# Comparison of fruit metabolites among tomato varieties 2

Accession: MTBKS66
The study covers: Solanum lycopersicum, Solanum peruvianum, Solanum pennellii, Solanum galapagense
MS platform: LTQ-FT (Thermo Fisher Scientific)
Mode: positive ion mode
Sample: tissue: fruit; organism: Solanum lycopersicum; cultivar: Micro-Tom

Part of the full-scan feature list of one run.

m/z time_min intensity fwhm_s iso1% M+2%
269.948 55.38 1.4e4 9 - -
1119.735 55.38 8.6e3 15 - -
1140.670 55.38 8.2e3 58 - -
1102.662 55.38 7.8e3 21 - -
307.991 55.38 6.0e3 17 - -
308.978 55.38 5.6e3 12 - -
610.244 55.38 5.2e3 11 - -
553.263 55.41 3.0e4 15 102 -
1217.576 55.41 2.3e4 103 - -
540.604 55.41 7.7e3 17 - -
818.396 55.41 6.6e3 8 - -
309.988 55.41 6.5e3 38 - -
269.949 55.43 1.7e4 17 - -
570.328 55.46 3.1e4 15 - -
558.589 55.46 1.3e4 14 - -
1495.768 55.46 9.1e3 24 - -
579.272 55.46 7.0e3 29 - -
811.552 55.46 3.7e3 20 - -
553.267 55.48 6.0e4 35 55 -
1218.578 55.48 1.9e4 75 - -
810.449 55.48 1.6e4 44 52 -
830.398 55.48 1.6e4 31 - -
811.383 55.48 1.5e4 15 - -
625.281 55.48 1.5e4 12 - -
534.940 55.48 1.3e4 9 121 -
837.880 55.48 1.0e4 11 - -
1115.571 55.48 9.0e3 72 - -
548.274 55.48 8.0e3 12 - -
812.928 55.48 7.5e3 18 - -
810.470 55.48 6.5e3 24 - -
641.274 55.48 6.1e3 6 - -
311.968 55.56 3.3e3 12 - -
540.952 55.61 2.2e4 14 - -
570.331 55.61 1.8e4 12 - -
235.177 55.64 1.8e4 14 - -
1123.639 55.64 5.1e3 11 - -
267.951 55.66 5.3e4 12 - -
1125.692 55.66 6.5e3 15 - -
376.034 55.69 7.5e3 9 - -
810.971 55.69 3.9e3 12 - -
269.949 55.79 1.8e4 17 - -
810.384 55.82 5.5e4 9 - -
810.938 55.82 3.2e4 22 - -
610.298 55.82 2.4e4 46 - -
819.925 55.82 7.8e3 25 - -
641.274 55.82 5.7e3 8 - -
610.243 55.82 3.5e3 9 - -
610.263 55.84 9.2e3 17 - -
812.927 55.84 6.3e3 17 - -
378.031 55.92 8.1e3 17 - -
268.954 55.92 7.7e3 11 - -
312.000 55.92 5.6e3 35 - -
376.034 55.95 7.1e3 32 - -
610.316 55.95 3.6e3 8 - -
1217.565 56.00 2.4e4 17 - -
553.266 56.05 4.0e4 37 - -
269.949 56.05 1.9e4 18 - -
553.933 56.05 1.4e4 25 - -
1114.558 56.05 1.4e4 20 - -
377.043 56.05 1.2e4 38 - -
558.922 56.05 8.5e3 18 - -
312.006 56.05 6.3e3 12 - -
265.954 56.07 7.6e4 63 - -
267.951 56.07 6.9e4 29 - -
810.882 56.07 4.6e4 18 - -
1217.552 56.07 2.8e4 12 - -
312.999 56.07 1.9e4 31 - -
811.386 56.07 1.6e4 11 - -
415.450 56.07 1.4e4 6 - -
835.414 56.07 8.4e3 9 - -
553.588 56.07 7.7e3 12 - -
310.006 56.07 7.2e3 39 - -
540.604 56.07 7.1e3 8 - -
1217.507 56.07 6.9e3 35 - -
1123.643 56.10 4.7e3 18 - -
1361.291 56.15 7.3e3 17 - -
379.039 56.18 9.7e3 22 - -
313.993 56.20 1.3e4 19 - -
376.034 56.20 7.9e3 35 - -
1114.571 56.23 8.6e3 14 - -
609.222 56.23 4.1e3 14 - -
553.932 56.30 1.2e4 14 - -
1219.590 56.33 5.5e3 9 - -
810.378 56.36 3.9e4 9 87 -
1139.662 56.38 1.4e4 28 - -
1115.054 56.38 1.1e4 17 92 -
1361.762 56.38 7.3e3 12 - -
610.244 56.38 4.9e3 35 - -
1218.509 56.38 3.8e3 12 - -
267.953 56.41 3.7e4 8 - -
811.903 56.43 1.6e4 37 - -
558.587 56.43 1.2e4 18 - -
625.280 56.43 1.1e4 57 - -
1495.770 56.43 9.5e3 11 - -
310.998 56.43 7.3e3 18 - -
540.604 56.43 6.9e3 15 - -
307.998 56.48 7.5e4 23 - -
415.199 56.48 2.3e4 12 - -
570.316 56.48 4.3e3 11 - -
835.422 56.53 5.4e3 21 - -
235.183 56.56 1.9e4 9 - -
269.948 56.56 1.8e4 31 - -
812.429 56.59 5.6e4 9 - -
810.448 56.59 3.4e4 8 72 -
541.286 56.59 3.1e4 8 - -
810.971 56.59 8.0e3 12 - -
553.923 56.59 5.9e3 15 - -
307.991 56.59 5.8e3 26 - -
1219.571 56.64 6.0e3 12 - -
811.438 56.87 2.7e4 8 - -
1101.662 56.87 2.5e4 8 - -
810.344 56.87 2.0e4 9 - -
818.397 56.87 1.3e4 8 - -
553.250 56.87 9.2e3 8 - -
236.184 56.89 5.6e4 25 - -
540.613 56.92 7.5e4 8 81 -
810.936 56.92 6.0e4 15 - -
810.951 56.92 2.4e4 9 - -
553.932 56.92 2.1e4 8 - -
